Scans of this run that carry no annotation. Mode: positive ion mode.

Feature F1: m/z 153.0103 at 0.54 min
97.008, 100.0 | 141.018, 30.4 | 78.997, 24.8 | 104.994, 20.4
140.981, 17.3 | 141.986, 14.9 | 123.007, 14.8 | 109.012, 14.4
108.990, 13.5 | 101.015, 11.9 | 79.019, 10.9 | 110.019, 10.1
90.980, 7.6 | 150.965, 6.2 | 118.015, 6.0 | 122.970, 5.1
88.992, 4.7 | 143.968, 4.2

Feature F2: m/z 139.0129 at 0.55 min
97.007, 100.0 | 78.996, 26.4 | 99.003, 9.4 | 122.970, 9.0
118.017, 7.6 | 88.992, 5.6 | 79.021, 5.4 | 92.987, 4.9
101.000, 4.9 | 125.959, 4.3 | 115.018, 4.3 | 104.957, 3.5
109.011, 3.5 | 123.977, 2.9 | 120.992, 2.6 | 105.966, 2.6
127.958, 2.5 | 108.987, 2.4

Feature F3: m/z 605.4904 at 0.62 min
170.958, 100.0 | 545.489, 97.5 | 152.947, 38.4 | 575.486, 28.0
545.993, 19.0 | 188.965, 18.4 | 155.933, 16.7 | 536.484, 16.5
173.946, 14.1 | 546.493, 13.7 | 565.964, 9.5 | 566.489, 9.2
172.952, 8.6 | 171.956, 8.1 | 168.968, 8.0 | 575.992, 7.1
150.951, 7.1 | 137.922, 7.0

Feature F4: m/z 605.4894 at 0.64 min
170.958, 100.0 | 545.487, 84.6 | 152.947, 39.7 | 155.933, 24.4
545.988, 21.3 | 575.487, 19.7 | 188.968, 17.9 | 137.926, 11.1
536.486, 9.6 | 566.492, 9.2 | 247.931, 8.6 | 171.960, 7.3
565.964, 7.0 | 319.928, 5.0 | 546.483, 4.9 | 150.954, 4.6
95.009, 4.3 | 153.938, 4.3

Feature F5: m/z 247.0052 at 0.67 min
159.005, 100.0 | 187.002, 87.2 | 143.014, 79.2 | 186.928, 39.0
143.984, 37.7 | 168.993, 32.7 | 171.908, 28.5 | 125.001, 20.2
140.995, 19.8 | 97.007, 16.0 | 189.913, 13.4 | 125.973, 13.4
168.918, 12.2 | 142.980, 9.9 | 91.904, 7.5 | 204.947, 6.8
169.985, 6.6 | 157.011, 6.5

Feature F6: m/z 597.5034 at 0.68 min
528.497, 100.0 | 519.502, 14.9 | 154.984, 12.9 | 507.506, 12.8
528.991, 12.6 | 565.950, 11.3 | 519.993, 10.2 | 537.495, 9.2
529.504, 8.6 | 451.494, 7.9 | 257.961, 7.8 | 152.949, 7.5
173.000, 6.1 | 136.977, 6.1 | 501.207, 5.6 | 321.929, 5.6
155.934, 5.4 | 413.939, 5.2

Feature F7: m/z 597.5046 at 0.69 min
528.497, 100.0 | 537.498, 34.5 | 528.998, 23.2 | 519.486, 17.8
565.962, 17.3 | 154.984, 15.1 | 545.488, 12.3 | 529.513, 12.0
498.503, 11.8 | 538.514, 11.1 | 95.010, 9.9 | 507.504, 9.9
172.993, 9.5 | 545.948, 9.4 | 395.479, 9.2 | 136.969, 9.1
339.935, 8.6 | 530.512, 7.6

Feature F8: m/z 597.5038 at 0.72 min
528.494, 100.0 | 528.993, 20.5 | 537.502, 19.8 | 154.984, 17.6
519.493, 14.1 | 507.497, 11.7 | 172.998, 9.7 | 457.219, 6.1
451.488, 6.0 | 156.977, 5.8 | 346.934, 5.4 | 538.511, 5.3
454.943, 5.0 | 519.996, 4.9 | 453.932, 4.7 | 498.496, 4.7
131.085, 4.6 | 520.360, 4.5

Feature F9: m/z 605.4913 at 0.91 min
545.489, 100.0 | 170.957, 97.9 | 152.947, 46.6 | 575.487, 24.3
155.933, 19.6 | 188.967, 19.5 | 566.480, 12.9 | 545.996, 11.0
173.943, 9.9 | 489.487, 8.6 | 171.953, 8.5 | 575.983, 7.2
536.485, 7.0 | 565.969, 7.0 | 137.923, 5.9 | 172.960, 5.8
246.927, 5.5 | 168.963, 5.3

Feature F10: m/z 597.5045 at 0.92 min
528.498, 100.0 | 519.495, 26.0 | 529.001, 18.2 | 451.498, 16.2
154.984, 14.5 | 537.506, 12.0 | 136.973, 11.7 | 507.494, 10.9
498.500, 9.8 | 519.461, 8.2 | 173.001, 7.6 | 395.483, 7.5
247.934, 6.7 | 528.755, 6.6 | 565.964, 6.4 | 519.750, 6.4
95.011, 6.2 | 529.499, 6.0

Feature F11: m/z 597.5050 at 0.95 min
528.496, 100.0 | 519.495, 52.5 | 529.000, 22.5 | 537.504, 21.4
451.497, 16.3 | 321.935, 15.4 | 498.496, 14.7 | 170.956, 14.1
154.985, 13.0 | 545.957, 11.7 | 95.009, 11.4 | 520.500, 9.2
529.509, 9.1 | 507.501, 8.5 | 94.994, 8.5 | 209.034, 8.3
538.503, 7.7 | 110.854, 7.7

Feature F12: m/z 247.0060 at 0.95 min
159.008, 100.0 | 187.002, 73.2 | 143.011, 55.8 | 143.983, 35.4
186.930, 32.9 | 171.905, 30.1 | 168.990, 12.5 | 189.916, 11.4
125.004, 11.1 | 153.893, 9.8 | 160.011, 8.2 | 168.916, 7.7
140.997, 7.5 | 157.009, 7.1 | 90.904, 6.7 | 126.927, 5.6
175.986, 5.5 | 185.005, 4.7

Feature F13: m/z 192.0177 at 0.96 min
123.009, 100.0 | 153.011, 53.9 | 97.008, 49.7 | 141.017, 48.1
157.011, 41.6 | 110.019, 40.6 | 101.013, 23.2 | 140.981, 18.8
118.019, 15.7 | 78.997, 15.0 | 132.015, 14.8 | 109.009, 13.6
185.006, 12.0 | 104.997, 10.6 | 108.989, 9.1 | 79.021, 8.4
139.002, 8.0 | 155.030, 4.8

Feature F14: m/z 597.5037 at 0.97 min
528.499, 100.0 | 519.488, 18.0 | 154.983, 12.3 | 528.995, 10.2
537.499, 10.1 | 172.994, 9.5 | 136.977, 8.3 | 565.956, 8.0
507.488, 6.4 | 498.500, 6.1 | 472.494, 5.6 | 95.009, 5.5
528.719, 5.3 | 451.508, 4.6 | 212.916, 4.3 | 442.489, 3.9
538.007, 3.6 | 519.736, 3.5

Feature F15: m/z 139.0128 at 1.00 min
97.007, 100.0 | 78.997, 44.7 | 79.023, 15.6 | 122.967, 10.7
88.986, 8.9 | 132.002, 8.7 | 120.992, 8.0 | 98.997, 7.9
85.997, 7.6 | 109.010, 7.4 | 80.000, 4.9 | 105.014, 4.9
124.968, 4.8 | 124.988, 4.6 | 123.095, 4.2 | 86.956, 4.1
104.958, 3.6 | 137.021, 3.5

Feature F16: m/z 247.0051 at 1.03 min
159.008, 100.0 | 187.002, 93.9 | 186.929, 62.7 | 143.012, 56.2
171.907, 39.8 | 143.982, 39.1 | 125.002, 17.4 | 168.917, 16.7
153.895, 15.5 | 168.993, 14.8 | 90.907, 14.4 | 140.998, 14.2
189.914, 10.8 | 204.943, 10.2 | 97.009, 8.0 | 160.010, 8.0
109.978, 6.0 | 99.003, 5.0

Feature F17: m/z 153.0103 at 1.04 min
97.008, 100.0 | 141.017, 21.2 | 110.018, 19.9 | 78.996, 19.4
140.979, 16.7 | 101.014, 16.0 | 118.018, 13.9 | 123.005, 12.1
79.020, 10.6 | 104.994, 8.5 | 123.977, 6.4 | 108.992, 5.9
90.978, 5.9 | 88.993, 5.7 | 109.009, 4.1 | 132.013, 4.1
124.984, 4.0 | 139.003, 3.7

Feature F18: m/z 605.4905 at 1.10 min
545.489, 100.0 | 170.957, 73.8 | 152.948, 43.5 | 155.934, 19.3
575.492, 18.1 | 188.967, 13.1 | 545.987, 11.8 | 566.480, 11.3
565.961, 10.4 | 536.486, 8.8 | 247.935, 8.7 | 95.012, 8.0
453.959, 7.2 | 527.486, 6.5 | 245.938, 6.3 | 137.921, 6.3
173.942, 5.9 | 544.489, 5.6

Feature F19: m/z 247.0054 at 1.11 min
159.007, 100.0 | 186.928, 78.4 | 187.003, 71.8 | 143.011, 46.3
171.904, 37.2 | 143.985, 33.7 | 168.991, 30.2 | 189.915, 22.8
153.895, 17.6 | 125.001, 10.0 | 169.984, 7.7 | 187.925, 7.1
97.008, 6.6 | 125.971, 6.6 | 168.916, 6.6 | 108.916, 6.5
79.003, 6.0 | 141.015, 5.7

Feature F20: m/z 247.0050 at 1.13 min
159.007, 100.0 | 187.001, 86.7 | 143.012, 59.3 | 143.981, 57.1
186.929, 42.9 | 171.903, 36.8 | 125.002, 34.3 | 168.915, 31.1
153.895, 23.3 | 125.971, 20.8 | 168.991, 18.6 | 140.994, 18.4
108.915, 10.3 | 126.926, 7.8 | 97.006, 6.8 | 90.903, 6.4
160.008, 6.1 | 166.994, 5.9

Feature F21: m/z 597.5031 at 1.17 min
528.498, 100.0 | 529.000, 31.9 | 519.491, 23.3 | 451.497, 16.9
154.985, 14.0 | 537.504, 12.6 | 136.973, 10.2 | 565.966, 9.4
507.502, 9.0 | 152.846, 7.0 | 433.938, 6.7 | 499.000, 6.5
321.930, 6.0 | 172.997, 5.9 | 481.514, 5.8 | 175.990, 5.8
538.511, 5.5 | 519.987, 5.5

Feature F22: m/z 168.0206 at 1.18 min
108.016, 100.0 | 138.019, 40.5 | 101.999, 40.1 | 100.002, 37.4
101.001, 33.9 | 109.006, 30.8 | 92.992, 20.0 | 111.004, 16.5
91.986, 14.2 | 102.997, 11.8 | 155.023, 11.5 | 79.003, 9.7
78.015, 9.4 | 117.022, 8.9 | 140.988, 8.5 | 133.991, 7.9
152.001, 7.1 | 110.010, 6.7

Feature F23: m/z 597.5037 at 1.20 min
528.500, 100.0 | 529.000, 36.4 | 507.496, 25.3 | 519.487, 17.2
451.492, 16.7 | 498.502, 12.3 | 247.933, 11.9 | 537.509, 11.7
451.951, 10.4 | 565.956, 9.3 | 172.995, 8.9 | 395.485, 8.3
447.961, 8.2 | 518.242, 8.2 | 94.999, 7.4 | 136.973, 6.7
433.929, 6.7 | 489.482, 6.1

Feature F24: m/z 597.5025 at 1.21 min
528.496, 100.0 | 519.492, 20.3 | 537.498, 18.5 | 529.005, 16.5
520.001, 11.5 | 545.951, 11.5 | 170.960, 9.2 | 565.934, 9.2
507.506, 8.2 | 154.985, 7.9 | 105.031, 7.8 | 172.996, 6.7
507.998, 5.1 | 260.044, 4.7 | 347.975, 4.4 | 102.981, 4.4
390.744, 4.3 | 545.500, 4.2

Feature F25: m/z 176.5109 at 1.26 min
95.009, 100.0 | 104.015, 57.2 | 116.006, 35.3 | 86.004, 19.0
125.012, 16.1 | 96.004, 15.3 | 146.008, 14.6 | 86.993, 10.3
97.005, 4.8 | 137.003, 4.8 | 76.998, 4.7 | 105.011, 4.7
107.002, 3.3 | 77.991, 3.1 | 118.000, 2.5

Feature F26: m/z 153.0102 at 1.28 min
97.008, 100.0 | 140.980, 39.8 | 78.997, 38.2 | 141.016, 25.3
79.021, 21.1 | 110.018, 20.0 | 101.014, 18.3 | 123.009, 16.7
118.016, 15.9 | 109.012, 15.7 | 108.990, 14.3 | 150.969, 13.1
90.980, 11.2 | 104.992, 10.3 | 122.972, 10.0 | 139.003, 7.7
141.987, 7.2 | 88.993, 7.1

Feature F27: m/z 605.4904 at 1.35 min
170.957, 100.0 | 545.487, 77.2 | 152.947, 37.3 | 188.969, 22.0
545.994, 17.1 | 155.935, 14.9 | 575.493, 14.7 | 168.962, 9.9
137.928, 8.8 | 566.498, 8.7 | 565.961, 7.5 | 153.942, 7.2
433.949, 5.9 | 171.960, 5.6 | 575.990, 5.0 | 342.924, 4.4
453.941, 4.2 | 172.958, 4.0

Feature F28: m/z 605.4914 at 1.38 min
170.957, 100.0 | 545.492, 72.7 | 152.946, 34.4 | 155.934, 29.1
575.487, 21.6 | 188.971, 16.8 | 545.982, 13.8 | 137.923, 12.8
565.964, 11.5 | 247.929, 9.2 | 154.945, 6.9 | 173.947, 6.9
433.943, 6.9 | 185.950, 6.7 | 172.954, 6.4 | 150.958, 6.3
168.963, 5.7 | 153.008, 4.7

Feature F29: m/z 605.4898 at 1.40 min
170.957, 100.0 | 545.488, 83.5 | 152.947, 35.4 | 575.487, 27.6
188.968, 21.3 | 565.967, 16.6 | 155.935, 16.0 | 545.985, 12.7
173.947, 9.6 | 245.942, 8.6 | 536.486, 8.6 | 137.926, 8.3
321.923, 7.9 | 489.487, 6.4 | 566.951, 5.9 | 546.483, 5.8
168.959, 5.4 | 247.932, 5.3

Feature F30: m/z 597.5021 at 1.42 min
528.496, 100.0 | 519.489, 32.9 | 529.002, 12.2 | 498.488, 10.7
172.996, 10.7 | 154.983, 8.2 | 537.498, 8.1 | 565.958, 7.0
442.493, 6.7 | 507.494, 6.7 | 545.495, 6.2 | 451.504, 6.1
529.992, 5.5 | 566.946, 4.9 | 404.495, 4.9 | 247.945, 4.7
331.989, 4.1 | 529.501, 3.8

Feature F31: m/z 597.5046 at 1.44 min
528.496, 100.0 | 519.493, 36.1 | 529.007, 19.6 | 172.998, 17.3
538.002, 11.5 | 498.490, 11.0 | 507.500, 9.6 | 519.689, 8.4
545.979, 7.3 | 537.514, 6.8 | 472.485, 6.3 | 463.475, 6.1
528.934, 5.9 | 442.478, 5.7 | 563.945, 5.7 | 519.995, 5.6
342.916, 5.4 | 170.958, 5.3

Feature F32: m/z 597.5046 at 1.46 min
528.494, 100.0 | 537.498, 24.0 | 519.490, 21.3 | 528.999, 20.8
529.513, 10.1 | 247.935, 9.6 | 565.966, 9.5 | 451.497, 9.4
566.978, 6.4 | 454.936, 5.9 | 529.191, 5.8 | 452.006, 5.4
212.920, 5.2 | 433.927, 4.9 | 154.990, 4.5 | 248.927, 4.5
170.944, 4.4 | 480.491, 4.4

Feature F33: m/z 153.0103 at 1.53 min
97.007, 100.0 | 141.016, 34.9 | 140.978, 30.0 | 78.997, 29.0
123.008, 24.1 | 109.012, 23.8 | 141.986, 20.8 | 110.020, 14.0
118.017, 13.7 | 104.994, 12.0 | 139.002, 9.6 | 101.012, 9.6
88.992, 9.0 | 90.947, 8.9 | 122.969, 8.2 | 79.022, 7.0
90.978, 6.4 | 104.957, 5.1

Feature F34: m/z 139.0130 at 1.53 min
97.008, 100.0 | 78.996, 23.9 | 118.019, 14.3 | 122.970, 12.4
79.020, 10.9 | 99.003, 10.1 | 124.965, 8.2 | 109.014, 6.6
115.014, 5.2 | 117.015, 5.2 | 104.954, 4.9 | 108.974, 4.9
96.894, 4.0 | 127.975, 3.9 | 102.996, 3.4 | 100.998, 3.3
129.969, 3.3 | 108.934, 3.1

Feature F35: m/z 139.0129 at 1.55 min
97.007, 100.0 | 78.995, 20.8 | 99.004, 17.0 | 122.970, 12.0
109.010, 11.7 | 118.016, 7.5 | 104.958, 6.7 | 90.983, 6.2
86.994, 6.0 | 79.020, 5.6 | 123.977, 5.1 | 105.966, 4.8
120.991, 4.3 | 108.992, 4.2 | 107.001, 3.6 | 107.945, 3.4
90.035, 3.1 | 112.065, 3.0

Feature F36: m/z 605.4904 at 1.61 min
545.489, 100.0 | 170.957, 86.1 | 575.488, 38.3 | 152.945, 29.7
545.991, 18.3 | 188.967, 17.0 | 155.937, 12.3 | 566.477, 10.2
565.965, 8.8 | 536.493, 8.4 | 321.930, 7.9 | 247.934, 7.4
566.959, 7.2 | 544.494, 7.1 | 168.965, 7.1 | 256.968, 6.1
528.501, 6.1 | 489.474, 6.0

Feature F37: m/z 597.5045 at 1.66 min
528.497, 100.0 | 519.493, 27.9 | 528.997, 14.0 | 451.496, 10.1
537.506, 9.6 | 507.504, 8.5 | 565.965, 7.0 | 519.993, 6.5
498.494, 5.9 | 247.933, 5.8 | 172.997, 4.3 | 472.492, 4.3
566.944, 4.2 | 546.013, 4.1 | 442.464, 3.7 | 150.968, 3.6
395.471, 3.4 | 76.970, 3.3

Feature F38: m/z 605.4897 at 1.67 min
545.487, 100.0 | 170.958, 84.5 | 152.949, 36.8 | 575.496, 21.2
155.933, 18.0 | 545.986, 16.5 | 566.491, 12.5 | 153.944, 10.6
188.971, 9.8 | 321.926, 9.3 | 123.992, 8.6 | 565.955, 8.4
247.929, 7.9 | 123.009, 7.0 | 150.946, 6.6 | 173.945, 6.6
319.934, 6.3 | 168.959, 5.8

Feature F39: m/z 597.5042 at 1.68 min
528.498, 100.0 | 528.996, 27.6 | 519.495, 21.7 | 537.500, 17.6
172.998, 9.6 | 529.494, 8.9 | 472.488, 7.6 | 451.496, 7.3
136.973, 5.9 | 519.727, 5.9 | 154.986, 5.4 | 454.934, 5.2
565.975, 4.7 | 507.995, 4.7 | 442.493, 4.6 | 498.991, 4.4
538.019, 4.3 | 342.923, 3.9

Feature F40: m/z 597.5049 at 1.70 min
528.499, 100.0 | 528.995, 34.4 | 519.500, 27.8 | 537.504, 20.2
529.491, 15.3 | 507.502, 15.0 | 451.496, 14.7 | 154.985, 14.0
545.959, 13.1 | 498.487, 13.0 | 136.972, 8.5 | 565.960, 8.5
95.012, 6.8 | 247.939, 6.4 | 321.924, 5.1 | 404.493, 4.8
360.893, 4.3 | 498.996, 4.3

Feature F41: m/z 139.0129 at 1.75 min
97.007, 100.0 | 78.994, 20.3 | 122.969, 17.3 | 104.960, 16.1
99.002, 13.0 | 88.991, 10.1 | 95.008, 9.2 | 109.010, 8.9
104.018, 7.4 | 125.029, 6.8 | 79.022, 5.6 | 125.002, 5.4
115.017, 4.8 | 95.999, 4.8 | 90.979, 4.6 | 85.965, 4.6
86.993, 4.4 | 124.970, 4.4

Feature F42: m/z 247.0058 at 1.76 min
159.006, 100.0 | 187.004, 66.9 | 171.905, 45.1 | 186.927, 41.9
143.012, 36.4 | 168.992, 26.5 | 153.896, 17.3 | 204.941, 15.8
143.983, 14.2 | 125.001, 14.0 | 99.002, 11.4 | 168.918, 11.0
140.998, 10.1 | 108.911, 9.4 | 189.913, 7.5 | 157.010, 4.9
142.018, 4.7 | 90.898, 4.6

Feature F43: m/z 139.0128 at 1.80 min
97.007, 100.0 | 78.996, 22.1 | 95.009, 18.8 | 118.017, 18.2
99.003, 14.4 | 122.974, 11.4 | 104.015, 7.4 | 108.987, 6.6
109.010, 6.5 | 79.021, 5.9 | 90.979, 5.9 | 86.995, 5.1
124.966, 5.0 | 88.993, 4.3 | 126.996, 4.1 | 133.983, 3.5
78.016, 3.3 | 101.994, 3.2

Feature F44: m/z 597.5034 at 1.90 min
528.497, 100.0 | 519.491, 25.2 | 528.996, 17.0 | 172.996, 14.5
451.495, 10.8 | 507.492, 10.3 | 537.500, 7.6 | 154.984, 6.8
565.965, 5.4 | 136.976, 4.6 | 454.949, 4.5 | 377.701, 4.4
566.948, 3.9 | 319.928, 3.8 | 498.487, 3.8 | 545.956, 3.5
357.245, 3.3 | 238.957, 3.2

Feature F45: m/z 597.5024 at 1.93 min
528.496, 100.0 | 519.493, 36.0 | 528.998, 22.8 | 507.493, 16.3
529.487, 13.3 | 537.507, 11.1 | 565.967, 11.1 | 321.942, 11.0
451.491, 9.8 | 247.931, 9.5 | 545.955, 7.6 | 520.000, 6.1
566.932, 5.6 | 546.968, 5.1 | 404.369, 5.0 | 528.744, 4.9
502.919, 4.9 | 395.486, 4.8

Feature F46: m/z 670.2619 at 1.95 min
670.265, 100.0 | 652.250, 12.2 | 653.253, 4.4 | 257.060, 2.9
295.074, 2.7 | 255.045, 2.5 | 254.054, 2.3 | 239.052, 2.2
237.030, 2.1 | 311.074, 2.0 | 296.081, 1.9 | 309.050, 1.9
338.076, 1.8 | 299.067, 1.8 | 243.046, 1.6 | 354.076, 1.5
212.038, 1.5 | 272.066, 1.5

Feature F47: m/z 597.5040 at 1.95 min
528.492, 100.0 | 528.999, 25.2 | 519.490, 25.0 | 537.505, 12.5
507.505, 7.9 | 453.954, 6.9 | 166.033, 6.6 | 519.456, 6.4
172.991, 6.0 | 566.955, 5.9 | 136.972, 5.8 | 545.976, 4.6
319.931, 4.1 | 330.957, 3.9 | 163.945, 3.6 | 529.509, 3.5
519.697, 3.5 | 321.929, 3.4

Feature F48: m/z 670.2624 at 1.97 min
670.266, 100.0 | 652.256, 12.2 | 257.063, 6.7 | 219.011, 3.9
653.256, 3.9 | 339.071, 3.6 | 269.066, 3.0 | 254.066, 3.0
273.041, 2.9 | 300.068, 2.8 | 311.065, 2.7 | 160.980, 2.7
380.152, 2.6 | 355.111, 2.5 | 309.076, 2.4 | 371.107, 2.3
277.104, 2.2 | 231.060, 2.2

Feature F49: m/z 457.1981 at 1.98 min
457.198, 100.0 | 277.134, 80.4 | 295.142, 37.5 | 397.242, 11.9
278.141, 8.7 | 296.148, 6.8 | 277.092, 5.0 | 207.066, 3.1
171.093, 2.5 | 97.030, 2.4 | 379.094, 2.1 | 172.078, 2.1
153.008, 1.9 | 261.058, 1.8 | 298.101, 1.8 | 121.071, 1.8
275.139, 1.8 | 390.033, 1.7

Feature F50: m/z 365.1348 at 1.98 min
203.081, 100.0 | 185.071, 73.2 | 365.135, 29.2 | 204.087, 8.9
186.076, 5.1 | 175.057, 3.5 | 85.028, 3.5 | 234.994, 3.4
247.084, 3.4 | 246.117, 3.3 | 104.051, 3.1 | 138.095, 3.0
181.084, 2.8 | 95.049, 2.8 | 81.031, 2.7 | 305.029, 2.7
200.986, 2.6 | 105.039, 2.5

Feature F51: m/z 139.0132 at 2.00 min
97.008, 100.0 | 78.995, 15.7 | 88.990, 13.2 | 122.969, 13.0
86.994, 12.2 | 79.022, 8.6 | 87.993, 8.3 | 108.985, 6.1
120.991, 5.8 | 99.002, 5.2 | 124.962, 4.9 | 117.015, 4.3
76.968, 4.1 | 76.953, 4.0 | 115.019, 3.7 | 118.017, 3.7
89.011, 3.5 | 97.997, 3.4

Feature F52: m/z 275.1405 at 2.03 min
190.073, 100.0 | 275.139, 86.5 | 217.098, 84.5 | 199.086, 51.8
161.071, 44.8 | 189.065, 25.7 | 200.091, 15.1 | 159.007, 12.6
162.071, 12.0 | 174.077, 11.4 | 156.071, 9.6 | 147.053, 9.5
146.054, 9.2 | 160.066, 7.7 | 138.954, 7.7 | 233.070, 7.0
184.064, 6.9 | 159.052, 5.9

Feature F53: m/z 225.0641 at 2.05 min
155.021, 100.0 | 119.001, 81.5 | 137.012, 70.2 | 165.008, 66.7
156.024, 60.1 | 147.043, 47.5 | 185.070, 47.1 | 133.021, 37.9
121.030, 37.2 | 225.067, 30.9 | 119.048, 30.3 | 140.049, 26.4
207.059, 25.2 | 150.065, 24.0 | 161.024, 21.8 | 82.027, 20.7
104.004, 20.2 | 130.069, 19.4

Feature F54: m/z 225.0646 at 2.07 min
175.040, 100.0 | 165.006, 66.7 | 155.019, 44.6 | 147.042, 31.4
160.016, 30.1 | 91.055, 29.1 | 133.028, 27.9 | 95.085, 27.2
119.001, 25.9 | 165.058, 25.0 | 119.050, 24.5 | 95.058, 22.5
156.025, 22.0 | 105.069, 21.0 | 137.013, 20.0 | 176.994, 17.5
188.138, 16.3 | 143.980, 15.4

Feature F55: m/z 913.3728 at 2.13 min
177.077, 100.0 | 159.066, 30.4 | 145.050, 25.0 | 127.038, 20.6
99.044, 14.4 | 129.056, 11.7 | 97.028, 8.6 | 87.044, 7.8
85.026, 5.8 | 178.080, 5.2 | 113.059, 5.1 | 159.040, 2.9
320.155, 2.7 | 71.046, 2.6 | 421.702, 2.3 | 427.193, 2.2
343.175, 2.2

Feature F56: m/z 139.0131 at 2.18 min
97.007, 100.0 | 86.001, 17.0 | 78.998, 15.8 | 122.969, 13.6
88.992, 12.8 | 118.015, 12.7 | 99.003, 11.5 | 79.020, 10.7
116.998, 9.9 | 95.007, 9.9 | 80.988, 7.2 | 87.000, 6.2
92.981, 4.3 | 119.011, 3.9 | 110.010, 3.8 | 109.012, 3.6
96.072, 3.5 | 129.965, 2.8

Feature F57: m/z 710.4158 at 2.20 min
693.395, 100.0 | 243.123, 44.7 | 199.097, 42.8 | 133.086, 32.4
111.045, 28.4 | 155.070, 27.1 | 89.060, 25.9 | 710.419, 24.3
694.404, 20.8 | 177.115, 20.3 | 287.149, 15.1 | 137.058, 14.3
81.032, 11.1 | 95.047, 9.4 | 87.044, 9.1 | 499.270, 8.4
73.028, 7.4 | 331.172, 6.8

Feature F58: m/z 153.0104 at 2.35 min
97.008, 100.0 | 78.996, 48.2 | 141.018, 30.2 | 108.991, 22.5
139.001, 20.1 | 110.018, 18.3 | 123.008, 17.9 | 109.011, 16.9
140.979, 16.6 | 104.995, 16.4 | 141.990, 16.2 | 79.019, 14.8
90.979, 13.6 | 101.012, 13.3 | 115.016, 10.3 | 106.972, 7.5
125.957, 6.3 | 100.998, 6.2

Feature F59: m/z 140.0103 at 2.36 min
97.007, 100.0 | 99.005, 40.4 | 124.965, 18.9 | 78.998, 16.8
80.990, 15.9 | 125.961, 9.4 | 109.010, 8.6 | 118.019, 8.5
82.967, 8.3 | 121.023, 8.1 | 88.992, 7.1 | 123.976, 5.4
117.015, 5.3 | 109.989, 3.6

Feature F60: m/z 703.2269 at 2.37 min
163.040, 100.0 | 325.096, 19.5 | 79.021, 15.5 | 164.044, 11.5
463.250, 10.3 | 309.094, 10.1 | 129.054, 6.1 | 145.031, 5.5
137.060, 3.8 | 205.052, 3.6 | 135.047, 3.4 | 83.049, 3.2
393.152, 3.1 | 327.094, 3.0 | 687.211, 3.0 | 299.107, 3.0
504.683, 2.8 | 255.098, 2.7

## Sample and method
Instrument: Maxis II HD Bruker q-TOF
Run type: standard
Title: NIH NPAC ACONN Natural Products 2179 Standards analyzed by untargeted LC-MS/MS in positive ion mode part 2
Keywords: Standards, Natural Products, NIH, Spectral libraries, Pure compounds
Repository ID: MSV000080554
